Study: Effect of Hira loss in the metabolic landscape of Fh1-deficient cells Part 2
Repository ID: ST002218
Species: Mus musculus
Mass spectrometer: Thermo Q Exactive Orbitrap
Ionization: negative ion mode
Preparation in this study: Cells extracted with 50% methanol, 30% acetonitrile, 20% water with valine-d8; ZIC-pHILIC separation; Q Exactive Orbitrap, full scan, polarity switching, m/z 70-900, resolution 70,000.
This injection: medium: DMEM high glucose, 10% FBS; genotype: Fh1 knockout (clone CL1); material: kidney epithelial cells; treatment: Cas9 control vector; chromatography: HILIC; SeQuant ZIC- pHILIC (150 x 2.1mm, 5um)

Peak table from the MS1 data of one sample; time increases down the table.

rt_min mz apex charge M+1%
4.64 319.131 7.4e4 - -
4.66 116.035 7.8e5 - -
4.66 73.030 6.2e5 - -
4.66 238.128 5.9e5 - -
4.66 117.019 4.4e5 - -
4.66 129.056 3.5e5 - -
4.66 206.047 3.1e5 - -
4.66 104.035 2.1e5 - -
4.66 126.020 1.8e5 - -
4.66 130.101 1.6e5 - -
4.66 130.071 1.5e5 - -
4.66 139.051 1.1e5 - -
4.66 132.094 1.1e5 - -
4.66 130.129 9.4e4 - -
4.66 140.919 8.2e4 - -
4.66 380.186 7.5e4 - -
4.68 74.025 2.6e5 - -
4.68 250.037 1.6e5 - -
4.68 325.156 1.1e5 - -
4.70 386.183 1.6e5 1 29
4.70 146.052 8.9e4 - -
4.72 154.087 2.3e5 - -
4.74 106.041 1.4e5 - -
4.74 109.041 1.3e5 - -
4.74 147.030 1.2e5 - -
4.74 231.024 1.2e5 - -
4.74 215.047 9.3e4 - -
4.76 98.025 8.8e5 - -
4.76 357.134 1.1e5 - -
4.76 299.068 7.7e4 - -
4.78 138.020 8.5e5 - -
4.78 272.019 9.1e4 - -
4.78 194.082 8.5e4 - -
4.80 261.055 1.2e5 - -
4.80 232.026 1.2e5 - -
4.80 283.069 1.1e5 - -
4.80 124.040 8.5e4 - -
4.80 293.099 7.8e4 - -
4.82 339.086 7.5e4 - -
4.85 124.991 6.3e5 - -
4.85 267.074 2.0e5 - -
4.85 176.002 7.5e4 - -
4.87 173.082 1.8e5 - -
4.87 310.130 1.3e5 - -
4.87 268.003 1.3e5 - -
4.87 193.037 1.1e5 - -
4.87 148.061 9.5e4 - -
4.87 127.051 8.6e4 - -
4.87 204.071 8.3e4 - -
4.87 177.034 7.6e4 - -
4.89 189.040 9.1e5 1 8
4.89 337.088 3.6e5 1 13
4.89 116.929 2.8e5 - -
4.89 148.037 1.8e5 - -
4.89 194.029 7.6e4 - -
4.89 384.178 7.6e4 - -
4.91 121.051 4.0e5 - -
4.91 226.109 2.0e5 - -
4.91 115.921 1.6e5 - -
4.91 359.070 1.3e5 - -
4.91 191.129 1.0e5 - -
4.91 100.004 7.7e4 - -
4.91 166.040 7.5e4 - -
4.91 330.123 7.4e4 - -
4.93 96.970 5.8e5 - -
4.93 359.132 5.2e5 1 17
4.93 219.099 3.7e5 - -
4.93 297.095 3.3e5 1 21
4.93 139.007 1.3e5 - -
4.93 164.039 1.3e5 - -
4.93 490.110 1.3e5 - -
4.93 307.167 1.2e5 - -
4.93 122.976 8.5e4 - -
4.95 73.030 6.2e5 - -
4.95 322.009 6.1e5 1 12
4.95 85.030 5.9e5 - -
4.95 100.041 3.5e5 - -
4.95 188.036 3.2e5 - -
4.95 149.043 2.4e5 - -
4.95 233.021 2.3e5 - -
4.95 340.132 1.6e5 - -
4.95 294.180 1.2e5 - -
4.95 530.164 1.1e5 - -
4.95 318.149 9.4e4 - -
4.95 244.032 9.1e4 - -
4.95 316.140 9.0e4 - -
4.95 363.067 7.4e4 - -
4.97 173.057 2.5e5 - -
4.97 188.093 1.8e5 - -
4.97 444.199 1.3e5 - -
4.97 227.093 1.1e5 - -
4.97 149.041 9.8e4 - -
4.97 343.064 9.2e4 - -
5.01 467.184 1.7e5 - -
5.01 303.145 8.1e4 - -
5.01 148.052 8.1e4 - -
5.01 530.255 8.0e4 - -
5.03 121.051 5.4e5 - -
5.05 369.134 1.4e5 - -
5.05 176.056 1.4e5 - -
5.05 122.033 1.0e5 - -
5.08 215.093 8.1e4 - -
5.10 374.116 2.0e5 - -
5.12 189.077 7.9e4 - -
5.14 73.030 6.2e5 - -
5.14 155.046 1.6e5 - -
5.14 244.171 9.0e4 - -
5.16 392.127 1.8e5 1 24
5.16 128.072 1.1e5 - -
5.16 244.119 1.0e5 - -
5.18 85.030 5.6e5 - -
5.18 194.906 1.1e5 - -
5.20 323.042 1.5e5 - -
5.20 273.077 9.8e4 - -
5.22 866.316 1.2e5 1 51
5.22 367.118 9.8e4 - -
5.24 84.009 3.9e5 - -
5.24 225.056 2.0e5 - -
5.24 534.130 1.2e5 - -
5.24 301.060 1.2e5 - -
5.24 204.080 1.2e5 - -
5.24 240.144 1.1e5 - -
5.26 407.173 8.7e5 1 28
5.26 640.243 6.0e5 1 36
5.26 306.077 2.6e5 - -
5.26 377.048 2.5e5 1 16
5.26 256.094 2.2e5 1 15
5.26 116.051 2.2e5 - -
5.26 288.060 1.2e5 - -
5.26 285.094 1.1e5 - -
5.26 445.129 8.3e4 - -
5.29 225.065 6.2e5 1 16
5.29 85.030 5.9e5 - -
5.29 96.009 3.7e5 - -
5.29 80.965 3.1e5 - -
5.29 655.227 1.7e5 1 40
5.29 424.173 1.6e5 - -
5.29 851.332 1.3e5 1 38
5.29 222.098 1.3e5 - -
5.29 255.110 1.1e5 - -
5.31 73.030 6.3e5 - -
5.31 451.137 1.3e5 1 29
5.31 274.105 1.1e5 - -
5.33 625.259 2.9e5 1 33
5.35 226.084 1.1e5 - -
5.35 205.089 7.7e4 - -
5.39 73.030 5.8e5 - -
5.39 265.057 1.4e5 - -
5.39 185.118 7.8e4 - -
5.41 436.153 1.2e5 - -
5.43 113.036 5.3e5 - -
5.43 74.991 1.6e5 - -
5.43 378.116 7.7e4 - -
5.56 138.020 8.1e5 - -
5.56 309.059 1.1e5 - -
5.58 103.999 3.7e5 - -
5.58 242.078 8.2e4 - -
5.60 73.030 6.0e5 - -
5.62 389.158 1.1e5 - -
5.62 259.130 8.4e4 - -
5.62 332.068 7.3e4 - -
5.64 85.030 6.0e5 - -
5.66 180.034 5.5e5 - -
5.71 312.012 9.1e4 - -
5.73 102.064 5.2e5 - -
5.73 146.082 3.6e5 1 7
5.73 124.122 3.3e5 - -
5.73 286.013 7.6e4 - -
5.79 180.034 3.7e5 - -
5.83 102.064 4.7e5 - -
5.83 219.187 1.3e5 - -
5.83 300.009 8.1e4 - -
5.86 118.051 2.5e5 - -
5.88 152.996 2.2e5 - -
5.88 117.056 9.8e4 - -
5.90 225.100 7.9e4 - -
5.92 283.078 1.9e5 - -
5.92 390.189 1.3e5 - -
5.92 219.167 1.2e5 - -
5.94 238.109 4.4e5 1 15
5.94 381.204 2.6e5 1 26
5.94 156.067 2.2e5 - -
5.94 222.098 1.6e5 - -
5.94 116.067 1.6e5 - -
5.94 144.030 9.7e4 - -
5.94 224.093 9.2e4 - -
5.94 173.045 8.5e4 - -
5.96 243.088 8.9e4 - -
5.98 138.020 8.3e5 - -
5.98 116.080 2.9e5 - -
5.98 343.064 1.0e5 - -
5.98 116.059 8.7e4 - -
5.98 116.083 8.5e4 - -
5.98 167.054 8.2e4 - -
6.00 250.037 2.4e5 - -
6.00 144.111 2.4e5 - -
6.00 355.098 2.0e5 - -
6.00 115.921 1.2e5 - -
6.00 313.004 1.1e5 - -
6.00 256.060 1.1e5 - -
6.00 223.109 9.7e4 - -
6.00 421.169 9.1e4 - -
6.02 172.958 2.3e5 - -
6.02 173.057 1.1e5 - -
6.02 342.135 8.9e4 - -
6.02 76.970 8.6e4 - -
6.02 325.156 7.5e4 - -
6.04 171.066 5.5e5 - -
6.04 233.078 5.2e5 1 10
6.04 143.046 3.0e5 - -
6.04 269.055 1.6e5 - -
6.04 310.130 1.1e5 - -
6.04 315.003 9.1e4 - -
6.07 296.074 4.3e5 - -
6.07 206.067 2.6e5 - -
6.07 201.077 1.5e5 - -
6.07 170.082 1.2e5 - -
6.07 467.184 1.2e5 - -
6.07 123.902 1.1e5 - -
6.07 117.069 1.1e5 - -
6.07 187.061 8.9e4 - -
6.09 96.970 5.5e5 - -
6.09 175.072 2.2e5 - -
6.09 116.075 1.8e5 - -
6.09 403.184 1.6e5 - -
6.09 116.085 1.1e5 - -
6.09 116.066 1.1e5 - -
6.09 95.980 8.9e4 - -
6.09 105.936 7.8e4 - -
6.11 123.116 2.1e5 - -
6.11 116.059 8.8e4 - -
6.11 269.103 8.1e4 - -
6.11 125.036 7.4e4 - -
6.13 386.183 1.5e5 - -
6.13 168.078 1.1e5 - -
6.15 125.125 4.2e5 1 11
6.15 118.051 3.4e5 - -
6.15 215.047 1.3e5 - -
6.15 380.186 7.7e4 - -
6.17 98.025 6.5e5 - -
6.17 377.143 3.1e5 - -
6.17 235.122 9.4e4 - -
6.19 206.047 3.9e5 - -
6.19 171.078 1.5e5 - -
6.19 272.019 1.2e5 - -
6.21 103.999 4.2e5 - -
6.21 105.019 2.0e5 - -
6.23 290.030 9.6e4 - -
6.23 149.061 7.3e4 - -
6.25 73.030 6.3e5 - -
6.25 156.067 2.0e5 - -
6.27 268.140 9.3e4 - -
6.30 138.020 8.5e5 - -
6.30 85.030 6.1e5 - -
6.30 78.919 2.0e5 - -
6.30 216.099 1.3e5 - -
6.30 262.145 8.8e4 - -
6.30 83.025 8.3e4 - -
6.32 187.038 8.8e4 - -
6.34 80.917 3.3e5 - -
6.36 98.025 6.7e5 - -
6.38 321.167 4.4e5 1 17
6.40 73.030 6.2e5 - -
6.40 389.194 2.3e5 1 17
6.40 362.150 1.5e5 - -
6.40 173.043 1.2e5 - -
6.40 214.057 9.5e4 - -
6.42 85.030 6.0e5 - -
6.42 78.919 5.7e5 - -
6.42 103.999 4.1e5 - -
6.42 266.125 1.7e5 - -
6.44 311.116 2.2e5 - -
6.46 145.062 1.3e5 - -
6.49 138.020 8.6e5 - -
6.51 87.009 4.2e5 - -
6.51 237.092 8.9e4 - -
6.53 230.987 7.0e5 1 6
6.53 73.030 6.0e5 1 5
6.55 142.917 6.0e5 - -
6.55 102.064 4.8e5 - -
6.59 169.850 1.6e5 - -
6.63 87.009 4.0e5 - -
6.63 461.130 1.5e5 - -
6.67 290.007 3.0e5 - -
6.67 463.128 1.7e5 - -
6.67 300.009 1.3e5 - -
6.67 302.007 1.2e5 - -
6.70 180.842 9.1e4 - -
6.72 292.005 3.0e5 - -
6.72 254.882 1.6e5 - -
6.72 222.765 1.1e5 - -
6.74 142.917 7.3e5 - -
6.74 102.064 4.5e5 - -
6.74 566.039 1.9e5 1 31
6.74 252.884 1.5e5 3 29
6.74 182.825 1.3e5 - -
6.74 267.963 1.1e5 - -
6.74 178.844 1.0e5 - -
6.74 564.041 9.7e4 - -
6.74 224.763 7.7e4 - -
6.76 140.919 7.7e5 - -
6.76 167.852 1.2e5 - -
6.78 87.009 3.9e5 - -
6.80 142.917 6.7e5 - -
6.80 269.961 1.0e5 - -
6.91 123.902 1.2e5 - -
6.93 73.030 5.6e5 - -
6.93 178.815 8.4e4 - -
6.95 138.020 8.0e5 - -
6.95 213.784 9.6e4 - -
6.97 85.030 5.6e5 - -
6.97 224.013 2.2e5 - -
6.97 215.781 9.1e4 - -
6.97 319.049 8.8e4 - -
6.97 317.051 8.7e4 - -
6.97 226.010 8.2e4 - -
7.01 484.115 1.7e5 1 28
7.03 248.973 2.5e5 - -
7.03 136.878 8.9e4 - -
7.05 103.999 4.3e5 - -
7.05 169.834 3.3e5 - -
7.05 171.832 1.9e5 - -
7.05 138.875 8.5e4 - -
7.07 136.892 5.2e5 - -
7.07 167.837 3.0e5 - -
7.07 154.037 2.2e5 - -
7.07 106.041 1.5e5 - -
7.10 457.146 2.2e5 - -
7.12 92.928 4.5e5 - -
7.12 78.919 3.3e5 - -
7.16 304.016 3.4e5 - -
7.16 515.104 1.6e5 - -
7.16 573.063 8.5e4 - -
7.16 315.094 8.1e4 - -
7.18 363.972 1.5e5 - -
7.18 365.969 8.2e4 - -
7.20 94.925 4.8e5 - -
7.20 306.013 2.6e5 - -
7.20 217.018 1.0e5 - -
7.20 575.060 9.5e4 - -
7.22 242.052 1.4e5 - -
7.22 517.101 1.3e5 - -
7.22 261.055 1.1e5 - -
7.22 152.884 9.5e4 - -
7.22 214.946 8.7e4 - -
7.24 132.868 4.1e5 - -
7.24 256.060 3.0e5 - -
7.24 361.975 1.5e5 - -
7.24 136.863 1.4e5 - -
7.24 258.057 1.1e5 - -
7.26 71.014 2.2e5 - -
7.26 135.895 1.8e5 - -
7.26 132.900 7.9e4 - -
7.26 196.029 7.7e4 - -
7.26 154.869 7.4e4 - -
7.28 92.928 8.1e5 - -
7.28 94.925 5.8e5 - -
7.28 85.030 5.2e5 - -
7.31 117.019 6.0e5 - -
7.31 417.189 2.3e5 1 31
7.31 215.061 1.4e5 - -
7.31 323.080 1.2e5 - -
7.31 152.872 1.2e5 - -
7.31 366.016 8.2e4 - -
7.31 277.033 7.6e4 - -
7.33 245.043 4.6e5 - -
7.33 459.143 9.6e4 - -
7.35 308.058 2.3e5 - -
7.35 259.130 9.4e4 - -
7.35 720.157 7.3e4 - -
7.37 366.109 7.7e5 - -
7.37 442.162 3.2e5 - -
7.37 71.014 2.8e5 - -
7.37 180.060 2.5e5 - -
7.37 215.050 2.3e5 - -
7.37 187.109 1.7e5 - -
7.37 247.040 1.5e5 - -
7.37 195.051 1.1e5 - -
7.39 440.165 9.4e5 - -
7.39 143.035 4.1e5 - -
7.39 134.865 2.6e5 - -
7.39 149.046 1.3e5 - -
7.39 215.053 1.1e5 - -
7.39 168.836 1.0e5 - -
7.39 125.025 7.3e4 - -
7.41 92.928 9.3e5 - -
7.41 215.022 8.2e5 - -
7.41 94.925 7.5e5 - -
7.41 161.046 6.4e5 - -
7.41 507.072 1.9e5 - -
7.41 170.833 1.7e5 - -
7.41 310.130 1.5e5 - -
7.41 154.928 9.9e4 - -
7.41 151.051 8.0e4 - -
7.41 718.160 7.9e4 - -
7.41 214.020 7.6e4 - -
7.43 113.025 5.4e5 - -
7.43 217.019 2.7e5 - -
7.43 217.021 2.6e5 - -
7.43 360.131 2.6e5 - -
